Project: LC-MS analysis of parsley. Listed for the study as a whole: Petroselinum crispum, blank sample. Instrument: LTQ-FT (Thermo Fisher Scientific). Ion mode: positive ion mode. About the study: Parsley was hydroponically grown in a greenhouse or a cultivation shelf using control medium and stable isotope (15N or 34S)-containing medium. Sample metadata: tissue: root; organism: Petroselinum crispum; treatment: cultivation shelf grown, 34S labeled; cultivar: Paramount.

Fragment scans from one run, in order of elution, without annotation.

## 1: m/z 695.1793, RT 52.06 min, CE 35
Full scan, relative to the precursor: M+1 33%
>70%: 315.148
30-70%: 563.205
10-30%: 316.144
<10%: 299.148 300.181 477.150 519.209 545.238 564.224 609.176

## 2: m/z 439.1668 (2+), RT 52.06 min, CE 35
>70%: 365.762 374.739
30-70%: 301.654 373.829
10-30%: 323.253 364.880 400.972 401.809 429.391 430.347

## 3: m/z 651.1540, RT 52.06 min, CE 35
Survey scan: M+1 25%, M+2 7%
>70%: 271.085
30-70%: 519.284
<10%: 313.112 403.146 433.209 475.239 501.319 565.215

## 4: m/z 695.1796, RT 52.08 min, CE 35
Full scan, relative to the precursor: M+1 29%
>70%: 315.158
30-70%: 563.197
<10%: 271.027 299.189 300.074 477.202 519.199 545.267 609.158 677.396

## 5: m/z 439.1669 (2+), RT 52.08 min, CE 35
>70%: 365.747 374.743
30-70%: 364.953 373.833
10-30%: 301.683 323.237 400.898 401.789 429.412 430.348

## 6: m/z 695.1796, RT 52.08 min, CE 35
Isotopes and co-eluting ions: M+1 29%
>70%: 315.180
30-70%: 563.176
10-30%: 316.173 564.204
<10%: 299.143 300.171 477.174 519.232 609.235 610.242

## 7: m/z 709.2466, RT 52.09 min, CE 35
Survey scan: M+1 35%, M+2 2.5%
>70%: 691.487
10-30%: 322.202 323.165 562.166 623.262 643.300 647.552 664.508 665.391 673.114

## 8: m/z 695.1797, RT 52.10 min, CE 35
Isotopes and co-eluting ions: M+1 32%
>70%: 315.137
30-70%: 563.181
<10%: 299.152 447.179 477.154 519.239 545.328 609.216 651.192 677.344

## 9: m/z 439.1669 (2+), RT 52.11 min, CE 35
>70%: 365.801 374.735
30-70%: 301.700 364.918 373.796
10-30%: 323.255 400.879 401.823 429.494 430.494

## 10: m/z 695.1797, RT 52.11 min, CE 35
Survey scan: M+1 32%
>70%: 315.187
30-70%: 563.163
10-30%: 316.216 564.234
<10%: 299.148 300.170 477.128 519.216 609.163 610.187

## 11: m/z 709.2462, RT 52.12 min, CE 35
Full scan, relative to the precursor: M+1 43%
>70%: 691.423
30-70%: 665.243 690.107
10-30%: 291.138 322.128 507.592 529.658 533.404 664.552 676.171

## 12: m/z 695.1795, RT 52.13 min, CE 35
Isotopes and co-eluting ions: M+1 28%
>70%: 315.151
30-70%: 563.181
<10%: 299.096 300.197 447.304 477.198 519.307 545.251 609.252 651.107

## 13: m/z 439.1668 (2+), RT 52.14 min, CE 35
>70%: 365.763 374.723
30-70%: 364.860
10-30%: 301.729 323.223 373.882 401.800 429.464 430.423
<10%: 400.762

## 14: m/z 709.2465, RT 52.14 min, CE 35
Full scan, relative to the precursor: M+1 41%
>70%: 691.411
30-70%: 315.131 322.264 528.095 665.499 669.322
10-30%: 207.148 447.455 473.905 679.167

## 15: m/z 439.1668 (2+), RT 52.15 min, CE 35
>70%: 365.710 374.796
30-70%: 301.742
10-30%: 323.243 366.330 401.823 430.123
<10%: 310.124 430.868 568.297

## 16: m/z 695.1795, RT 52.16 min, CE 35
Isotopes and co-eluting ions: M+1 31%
>70%: 315.157
30-70%: 563.170
<10%: 271.238 299.130 357.294 447.289 477.160 519.170 545.168 609.224

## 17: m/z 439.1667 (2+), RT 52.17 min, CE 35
>70%: 365.797 374.730
30-70%: 301.745 364.839 373.879 429.524
10-30%: 323.215 400.900 401.735 430.390

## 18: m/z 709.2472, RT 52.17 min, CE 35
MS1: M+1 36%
>70%: 691.502
30-70%: 322.073 664.862 690.453
10-30%: 315.826 632.293 661.179 665.635 672.804 679.564

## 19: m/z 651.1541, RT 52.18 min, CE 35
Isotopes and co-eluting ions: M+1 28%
>70%: 271.108
30-70%: 519.243
<10%: 403.250 433.099 475.205 501.203 565.185 607.274

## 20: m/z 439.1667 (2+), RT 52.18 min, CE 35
>70%: 365.795 374.683
10-30%: 301.756 323.038 375.311 401.777 430.006
<10%: 310.251 430.864 568.305

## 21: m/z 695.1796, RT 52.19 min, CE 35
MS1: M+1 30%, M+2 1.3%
>70%: 315.149
30-70%: 563.136
<10%: 271.170 299.115 447.202 477.162 519.157 545.172 609.181 651.300

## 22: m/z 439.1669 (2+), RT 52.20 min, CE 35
>70%: 365.813 374.736
30-70%: 364.832 373.822 429.464
10-30%: 301.684 310.092 400.951 401.764 430.437

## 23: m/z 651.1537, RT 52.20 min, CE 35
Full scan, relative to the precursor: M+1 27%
>70%: 271.102
30-70%: 519.171
<10%: 313.139 403.255 433.218 475.168 501.307 565.296 632.688

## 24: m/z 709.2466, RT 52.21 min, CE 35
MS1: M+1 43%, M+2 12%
>70%: 691.474
10-30%: 322.174 459.011 546.269 598.225 628.211 677.634 690.434 697.400 700.219

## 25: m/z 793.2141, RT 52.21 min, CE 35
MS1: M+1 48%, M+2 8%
>70%: 271.088 519.181
10-30%: 433.136
<10%: 313.146 475.213 501.267 545.281 707.183 774.386 775.408

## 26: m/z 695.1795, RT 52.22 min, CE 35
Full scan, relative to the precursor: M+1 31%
>70%: 315.183
30-70%: 563.206
<10%: 271.144 299.176 300.225 447.272 477.242 519.209 609.226 677.380

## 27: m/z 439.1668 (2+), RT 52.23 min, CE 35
>70%: 365.794 374.698 429.465
30-70%: 364.857 373.823
10-30%: 301.694 310.211 323.182 400.924 430.399

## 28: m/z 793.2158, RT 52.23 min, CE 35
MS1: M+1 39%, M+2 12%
>70%: 271.081 519.186
10-30%: 433.133
<10%: 475.157 501.263 527.373 545.364 707.287 774.331 775.394

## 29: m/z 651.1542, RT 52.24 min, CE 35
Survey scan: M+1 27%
>70%: 271.061
30-70%: 519.174
<10%: 313.146 403.295 433.204 475.279 501.224 565.131 607.178 633.369

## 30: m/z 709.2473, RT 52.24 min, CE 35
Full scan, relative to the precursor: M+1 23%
>70%: 691.483
10-30%: 322.399 579.303 580.312 609.056 655.162 663.627 673.497 679.591 690.661

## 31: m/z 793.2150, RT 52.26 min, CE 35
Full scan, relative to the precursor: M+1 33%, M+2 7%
>70%: 271.096 519.164
10-30%: 433.099
<10%: 475.203 501.181 527.350 545.291 707.388 774.317 775.190

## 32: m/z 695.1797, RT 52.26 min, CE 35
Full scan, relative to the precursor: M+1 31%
>70%: 315.133
30-70%: 563.176
<10%: 271.154 299.106 300.113 447.184 477.272 519.163 609.309 677.311

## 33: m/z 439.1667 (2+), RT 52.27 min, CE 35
>70%: 429.424
30-70%: 364.892 365.779 374.704
10-30%: 301.682 373.841 400.899 430.340
<10%: 310.165 401.757

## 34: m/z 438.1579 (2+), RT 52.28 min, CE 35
>70%: 429.335
30-70%: 364.758
10-30%: 373.786 400.750 428.379
<10%: 310.206 363.808 373.098 391.526 566.271

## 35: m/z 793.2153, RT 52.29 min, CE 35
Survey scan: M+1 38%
>70%: 271.099 519.197
10-30%: 433.157
<10%: 313.109 475.130 501.198 545.335 707.324 774.357 775.344

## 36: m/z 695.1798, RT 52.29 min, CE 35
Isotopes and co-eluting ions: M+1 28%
>70%: 315.174
30-70%: 563.104
<10%: 299.142 357.203 447.181 477.220 519.280 609.115 676.385 677.376

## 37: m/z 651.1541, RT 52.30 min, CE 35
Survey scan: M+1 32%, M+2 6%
>70%: 271.066
30-70%: 519.159
<10%: 313.233 403.199 433.112 475.259 501.221 565.309 632.587 633.282

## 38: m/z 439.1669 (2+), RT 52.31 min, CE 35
>70%: 429.433
30-70%: 365.721
10-30%: 364.878 373.811 374.718 400.932 430.359
<10%: 301.693 310.104 566.236

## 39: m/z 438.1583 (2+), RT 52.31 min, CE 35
>70%: 429.328
10-30%: 364.814 373.728 400.840 428.328
<10%: 300.639 310.227 363.851 391.704 566.270

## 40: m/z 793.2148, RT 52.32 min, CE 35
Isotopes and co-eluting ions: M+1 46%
>70%: 271.081 519.153
<10%: 433.189 475.231 501.200 527.221 545.220 707.272 774.300 775.372

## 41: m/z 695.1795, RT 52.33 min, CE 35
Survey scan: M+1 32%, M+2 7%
>70%: 315.161
30-70%: 563.194
<10%: 271.081 299.030 300.119 447.226 477.224 519.270 609.161 677.161

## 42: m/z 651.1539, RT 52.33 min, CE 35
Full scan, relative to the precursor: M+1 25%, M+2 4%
>70%: 271.068
30-70%: 519.193
<10%: 313.192 403.291 433.153 475.215 501.133 565.272 632.264 633.225

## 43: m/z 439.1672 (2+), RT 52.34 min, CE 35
>70%: 429.442
30-70%: 365.791
10-30%: 364.943 373.863 374.730 430.358
<10%: 301.717 310.211 400.716 401.642

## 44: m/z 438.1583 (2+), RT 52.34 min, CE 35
>70%: 429.334
10-30%: 364.764 373.727 400.730 428.457
<10%: 310.139 363.789 373.015 391.945 566.216

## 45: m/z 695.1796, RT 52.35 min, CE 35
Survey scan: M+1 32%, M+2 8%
>70%: 315.178
30-70%: 563.186
<10%: 299.225 300.163 357.210 447.261 477.191 609.199 676.404 677.415

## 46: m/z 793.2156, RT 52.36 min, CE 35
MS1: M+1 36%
>70%: 271.103 519.214
<10%: 433.256 475.182 501.239 527.393 545.352 707.272 774.383 775.468

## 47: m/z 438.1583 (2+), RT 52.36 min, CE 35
>70%: 429.306
10-30%: 310.237 364.727 373.731 428.395
<10%: 363.928 391.767 400.798 566.305 728.427

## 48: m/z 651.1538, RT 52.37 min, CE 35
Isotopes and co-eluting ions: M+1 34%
>70%: 271.089
30-70%: 519.242
<10%: 313.135 403.217 433.239 475.205 501.191 565.220 632.475 633.307

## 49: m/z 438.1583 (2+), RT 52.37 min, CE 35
>70%: 429.439
30-70%: 365.794
10-30%: 310.153 364.884 373.703 374.666 430.363
<10%: 301.676 400.866 401.861

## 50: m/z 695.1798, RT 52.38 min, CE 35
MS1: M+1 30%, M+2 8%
>70%: 315.164
30-70%: 563.118
<10%: 299.226 300.097 357.244 447.315 545.250

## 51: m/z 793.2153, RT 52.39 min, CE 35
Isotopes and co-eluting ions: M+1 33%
>70%: 271.104 519.168
10-30%: 433.243
<10%: 313.200 475.274 520.209 545.240 707.418 774.393 775.233

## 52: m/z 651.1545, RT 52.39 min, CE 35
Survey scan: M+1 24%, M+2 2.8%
>70%: 271.085
30-70%: 519.170
<10%: 313.228 403.261 433.223 475.264 501.202 565.158 632.459 633.338

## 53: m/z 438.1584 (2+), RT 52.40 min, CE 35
>70%: 429.278
30-70%: 364.764
10-30%: 310.138 373.793 400.809 428.397 566.195
<10%: 363.737 391.642 420.499

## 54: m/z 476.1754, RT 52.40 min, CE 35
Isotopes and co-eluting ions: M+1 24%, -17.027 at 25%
>70%: 211.080
10-30%: 169.988 319.127 423.026 441.156 459.236
<10%: 154.993 179.058 405.201 458.353

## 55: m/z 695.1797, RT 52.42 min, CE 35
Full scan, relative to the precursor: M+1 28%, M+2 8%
>70%: 315.237
30-70%: 563.127
<10%: 299.187 300.186 447.263 609.143 677.586

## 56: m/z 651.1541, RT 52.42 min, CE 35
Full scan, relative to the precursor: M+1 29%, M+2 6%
>70%: 271.118
30-70%: 519.248
<10%: 313.208 403.294 433.208 475.132 501.204 565.160 632.497 633.324

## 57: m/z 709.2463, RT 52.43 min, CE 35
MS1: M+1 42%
>70%: 691.427
10-30%: 322.149 340.228 647.482 663.594 673.102 690.716
<10%: 207.009 323.202 399.964

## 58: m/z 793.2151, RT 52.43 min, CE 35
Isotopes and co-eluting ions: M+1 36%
>70%: 271.090 519.188
<10%: 433.132 475.267 501.212 520.304 545.311 707.277 774.313 775.394

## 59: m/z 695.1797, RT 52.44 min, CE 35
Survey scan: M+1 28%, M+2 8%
>70%: 315.166
30-70%: 563.124
<10%: 299.134 300.109 316.202 447.232 564.245 566.418 677.438

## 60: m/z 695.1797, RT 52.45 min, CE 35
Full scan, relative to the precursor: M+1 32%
>70%: 315.154
30-70%: 563.147
<10%: 271.079 299.142 300.134 411.321 447.237 677.370

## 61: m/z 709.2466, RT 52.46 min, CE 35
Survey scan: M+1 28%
>70%: 691.539
10-30%: 576.216
<10%: 271.833 322.247 341.113 561.274 647.652 657.725 663.443 690.284

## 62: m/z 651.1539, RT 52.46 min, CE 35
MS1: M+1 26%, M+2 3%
>70%: 271.106
30-70%: 519.154
<10%: 313.192 403.255 433.100 475.198 501.240 565.233 632.400 633.290

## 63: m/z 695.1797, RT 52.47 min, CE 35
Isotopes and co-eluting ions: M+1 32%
>70%: 315.175
30-70%: 563.099
<10%: 271.148 299.094 300.115 316.169 447.197 564.263 566.372

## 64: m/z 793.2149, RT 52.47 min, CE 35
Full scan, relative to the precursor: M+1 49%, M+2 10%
>70%: 271.089 519.191
10-30%: 433.137
<10%: 475.147 501.253 545.297 645.400 742.376 756.465 774.482

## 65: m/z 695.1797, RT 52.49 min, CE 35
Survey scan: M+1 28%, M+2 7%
>70%: 315.166
30-70%: 563.145
<10%: 299.113 300.182 357.230 447.313 545.394 609.264

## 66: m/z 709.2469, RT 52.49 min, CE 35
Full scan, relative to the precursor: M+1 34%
>70%: 691.554
10-30%: 647.583 663.316 665.158 690.534 698.901
<10%: 310.173 322.106 323.398 634.445

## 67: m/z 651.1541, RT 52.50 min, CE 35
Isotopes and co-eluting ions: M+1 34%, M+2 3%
>70%: 271.085
30-70%: 519.193
<10%: 313.300 403.212 433.241 475.261 501.235 565.288 632.514

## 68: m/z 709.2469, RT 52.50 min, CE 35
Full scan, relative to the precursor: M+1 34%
>70%: 691.540
30-70%: 692.521
10-30%: 581.498
<10%: 401.316 563.471 635.388 647.525 648.499 664.524 674.211

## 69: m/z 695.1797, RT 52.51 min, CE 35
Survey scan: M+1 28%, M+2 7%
>70%: 315.143
30-70%: 563.180
10-30%: 316.236
<10%: 299.104 300.210 357.262 447.271 564.170 566.392 677.357

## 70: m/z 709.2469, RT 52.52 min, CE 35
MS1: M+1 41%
>70%: 691.555
10-30%: 322.152 647.401 690.249
<10%: 307.231 578.749 663.486 664.880 678.724 688.617

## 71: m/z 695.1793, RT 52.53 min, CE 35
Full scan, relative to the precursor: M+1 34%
>70%: 315.136
30-70%: 563.125
<10%: 271.172 299.096 300.105 357.207 411.280 447.160 566.366 676.502

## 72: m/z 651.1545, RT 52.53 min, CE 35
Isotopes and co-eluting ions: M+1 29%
>70%: 271.078
30-70%: 519.204
<10%: 313.208 403.154 433.225 475.209 501.308 565.260

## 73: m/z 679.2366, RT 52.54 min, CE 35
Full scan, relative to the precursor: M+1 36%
>70%: 550.340 661.262
30-70%: 503.398 635.221 647.286 660.430
10-30%: 321.320 593.219 643.435 662.292

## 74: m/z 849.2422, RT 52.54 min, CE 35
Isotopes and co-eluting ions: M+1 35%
>70%: 271.113 519.195
30-70%: 831.404
10-30%: 583.312 787.391
<10%: 433.279 565.351 601.166 813.183 830.547

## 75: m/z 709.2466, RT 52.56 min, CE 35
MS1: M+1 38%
>70%: 691.518
10-30%: 322.229
<10%: 310.054 323.331 547.505 646.406 647.608 663.541 665.525 690.274

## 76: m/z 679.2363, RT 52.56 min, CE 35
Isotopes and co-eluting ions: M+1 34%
>70%: 550.150
30-70%: 635.329 643.111 649.060 660.235 661.469
10-30%: 320.923 323.375 339.170 499.218

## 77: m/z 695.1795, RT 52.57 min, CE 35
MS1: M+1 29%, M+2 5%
>70%: 315.148
30-70%: 563.149
<10%: 271.034 299.055 300.147 357.252 447.173 477.213 566.496 609.260

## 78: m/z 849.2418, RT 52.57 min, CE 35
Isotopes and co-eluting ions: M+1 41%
>70%: 519.214
30-70%: 271.173 831.343
10-30%: 787.280
<10%: 433.260 565.426 583.339 601.364 813.104 830.580

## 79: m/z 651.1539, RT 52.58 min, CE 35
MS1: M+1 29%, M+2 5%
>70%: 271.088
30-70%: 519.155
<10%: 313.242 403.279 433.210 475.212 565.263 632.278 633.203

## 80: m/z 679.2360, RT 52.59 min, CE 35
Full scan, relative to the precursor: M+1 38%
>70%: 339.160 550.264 661.471
30-70%: 646.687 649.299 660.466
10-30%: 325.246 517.512 605.263 635.695

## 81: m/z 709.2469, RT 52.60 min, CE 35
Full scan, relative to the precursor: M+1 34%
>70%: 691.501
10-30%: 322.328 647.677
<10%: 207.144 315.195 547.319 663.354 664.549 679.286 690.370

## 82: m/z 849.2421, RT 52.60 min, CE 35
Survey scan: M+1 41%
>70%: 519.177
30-70%: 271.159 831.334
10-30%: 787.268 830.716
<10%: 433.110 565.405 583.253 601.125 813.130

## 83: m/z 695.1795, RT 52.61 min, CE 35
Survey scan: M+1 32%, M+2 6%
>70%: 315.197
30-70%: 563.147
<10%: 299.111 300.179 447.397 477.242 519.264 566.474 609.174 677.485

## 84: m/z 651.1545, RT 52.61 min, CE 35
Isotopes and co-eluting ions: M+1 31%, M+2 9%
>70%: 271.107
30-70%: 519.192
<10%: 403.297 433.233 475.149 501.266 565.152 632.705 633.423

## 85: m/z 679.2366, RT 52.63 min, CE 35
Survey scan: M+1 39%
>70%: 550.373 647.570 660.689 661.533
30-70%: 323.249 339.211 503.527 593.323 635.537 649.071

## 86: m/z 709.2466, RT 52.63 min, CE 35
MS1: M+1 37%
>70%: 691.572
10-30%: 339.142 485.164 577.456 598.436 647.623 663.603 690.454
<10%: 548.077 652.546

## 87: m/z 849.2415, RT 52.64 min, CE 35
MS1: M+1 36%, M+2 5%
>70%: 519.269
30-70%: 271.133 831.257
10-30%: 787.354
<10%: 433.247 565.276 583.271 786.707 813.252 830.456

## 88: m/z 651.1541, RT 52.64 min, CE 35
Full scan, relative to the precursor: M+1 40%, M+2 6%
>70%: 271.096
30-70%: 519.308
<10%: 313.189 403.260 433.236 475.263 501.230 565.243 632.929

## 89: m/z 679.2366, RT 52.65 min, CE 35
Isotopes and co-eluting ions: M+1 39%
>70%: 550.381 661.327 662.361
30-70%: 503.481 551.371 643.194 648.989 650.385
10-30%: 459.472 504.359

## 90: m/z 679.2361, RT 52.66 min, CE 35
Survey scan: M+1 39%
>70%: 550.419 661.441
30-70%: 325.283 339.062 595.728 660.677
10-30%: 310.217 547.093 614.304 643.226

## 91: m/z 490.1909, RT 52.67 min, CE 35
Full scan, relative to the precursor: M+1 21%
>70%: 225.128
10-30%: 184.132 193.030 333.225 472.558
<10%: 169.050 419.184 437.244 455.184 473.273

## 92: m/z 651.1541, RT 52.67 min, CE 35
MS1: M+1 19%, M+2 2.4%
>70%: 271.130
30-70%: 519.188
<10%: 313.138 403.289 433.117 475.265 501.145 565.300 633.297

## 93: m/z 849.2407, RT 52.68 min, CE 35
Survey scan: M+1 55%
>70%: 519.157
30-70%: 271.149
10-30%: 787.213 831.372
<10%: 433.139 565.268 583.327 601.357 813.425 830.549

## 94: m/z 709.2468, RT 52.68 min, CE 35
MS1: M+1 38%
>70%: 691.516
10-30%: 322.363 623.677 663.582 690.507 694.488
<10%: 315.241 485.082 527.172 579.498

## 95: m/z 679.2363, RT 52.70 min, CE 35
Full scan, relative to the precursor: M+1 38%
>70%: 550.402 661.317
30-70%: 503.226 547.130 635.507 649.228 660.410
10-30%: 321.293 339.214 625.218

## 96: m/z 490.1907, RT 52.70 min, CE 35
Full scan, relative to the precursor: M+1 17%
>70%: 225.112
10-30%: 184.098 193.106 333.119 473.234
<10%: 169.066 419.213 437.114 455.141 472.364

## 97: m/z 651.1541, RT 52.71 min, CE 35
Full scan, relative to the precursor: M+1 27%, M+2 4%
>70%: 271.099
30-70%: 519.155
<10%: 313.213 403.174 433.212 475.187 501.267 565.146 607.003 633.412

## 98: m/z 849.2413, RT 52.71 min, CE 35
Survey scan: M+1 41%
>70%: 519.144
30-70%: 271.165
10-30%: 787.249 831.383
<10%: 433.245 565.428 583.196 601.329 813.309 830.567

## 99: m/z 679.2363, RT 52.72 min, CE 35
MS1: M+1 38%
>70%: 550.409
30-70%: 551.497 636.398 661.423 662.378
10-30%: 339.191 395.991 503.129 593.326 648.226

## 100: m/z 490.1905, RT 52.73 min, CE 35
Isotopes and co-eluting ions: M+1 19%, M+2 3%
>70%: 225.057
10-30%: 184.029 193.023 333.176 473.269
<10%: 169.044 419.215 437.002 455.192 472.492

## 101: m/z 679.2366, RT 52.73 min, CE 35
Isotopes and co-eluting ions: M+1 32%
>70%: 547.148 661.534
30-70%: 271.158 517.253 550.429 593.160 635.566 643.408 660.566
10-30%: 323.192

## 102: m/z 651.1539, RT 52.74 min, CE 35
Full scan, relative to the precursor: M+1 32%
>70%: 271.106
30-70%: 519.184
<10%: 403.152 433.227 475.237 501.177 565.265 633.572

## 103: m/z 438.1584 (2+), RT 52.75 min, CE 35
>70%: 429.346
30-70%: 364.581 373.778
10-30%: 310.111 372.911 400.789 428.502 566.257
<10%: 365.227 399.860

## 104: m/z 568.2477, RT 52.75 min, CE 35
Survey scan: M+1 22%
>70%: 259.186
30-70%: 274.131
10-30%: 388.253 421.333 493.369 550.343
<10%: 439.263 447.221 465.350 549.581

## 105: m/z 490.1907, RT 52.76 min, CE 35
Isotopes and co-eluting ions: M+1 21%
>70%: 225.145
10-30%: 184.038 193.053 333.140 473.232
<10%: 169.061 419.205 437.069 455.043 472.444

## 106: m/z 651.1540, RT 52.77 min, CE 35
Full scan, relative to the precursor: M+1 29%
>70%: 271.104
30-70%: 519.170
<10%: 403.266 433.170 475.242 501.297 565.147 633.295

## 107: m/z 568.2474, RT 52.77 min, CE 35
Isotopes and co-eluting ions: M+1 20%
>70%: 259.203
30-70%: 274.098 550.333
10-30%: 388.189 421.205 493.464
<10%: 439.483 465.248 492.849 549.330

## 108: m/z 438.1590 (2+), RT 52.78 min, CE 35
>70%: 429.338
30-70%: 364.834 373.767
10-30%: 310.050 372.721 400.849 428.364 566.250
<10%: 322.325 363.807

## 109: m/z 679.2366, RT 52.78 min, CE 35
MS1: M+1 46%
>70%: 547.112 550.389 635.382 660.347 661.361
30-70%: 271.076 323.031 593.342 647.068
10-30%: 455.079

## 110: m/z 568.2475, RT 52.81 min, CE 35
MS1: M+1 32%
>70%: 259.198
30-70%: 274.062 493.370 550.349
10-30%: 388.240 421.317
<10%: 318.125 370.259 465.252 549.487

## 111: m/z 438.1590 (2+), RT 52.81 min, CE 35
>70%: 429.299
30-70%: 364.802 373.706
10-30%: 310.219 372.740 400.807 428.222 566.364
<10%: 322.302 363.794

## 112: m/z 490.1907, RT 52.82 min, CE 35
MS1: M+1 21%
>70%: 225.054
30-70%: 226.065
10-30%: 184.033 193.034 333.135 473.371
<10%: 169.106 334.256 472.420 474.247

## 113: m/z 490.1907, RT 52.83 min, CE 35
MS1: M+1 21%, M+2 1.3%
>70%: 225.115
10-30%: 184.066 193.106 333.236 473.062
<10%: 165.106 169.067 419.165 436.975 455.055

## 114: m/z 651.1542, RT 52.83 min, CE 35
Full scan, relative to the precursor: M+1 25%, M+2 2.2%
>70%: 271.087
30-70%: 519.146
<10%: 403.169 433.133 475.344 501.222 565.070

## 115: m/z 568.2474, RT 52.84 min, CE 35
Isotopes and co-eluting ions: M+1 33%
>70%: 259.137
30-70%: 274.071 493.370
10-30%: 388.337 421.269 549.856 550.494
<10%: 318.247 439.350 465.340

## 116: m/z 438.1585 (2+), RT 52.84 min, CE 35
>70%: 373.764 429.356
30-70%: 364.806
10-30%: 310.261 322.186 363.955 372.800 400.688 428.464 566.240

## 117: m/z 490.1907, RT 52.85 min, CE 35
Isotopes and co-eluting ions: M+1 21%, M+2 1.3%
>70%: 225.082
30-70%: 226.107
10-30%: 184.035 193.061 473.062 474.088
<10%: 169.053 194.153 333.157 334.159

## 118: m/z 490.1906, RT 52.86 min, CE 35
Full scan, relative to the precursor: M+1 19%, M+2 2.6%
>70%: 225.050
10-30%: 184.098 193.071 333.223 473.146
<10%: 169.022 419.158 437.136 455.079 472.426
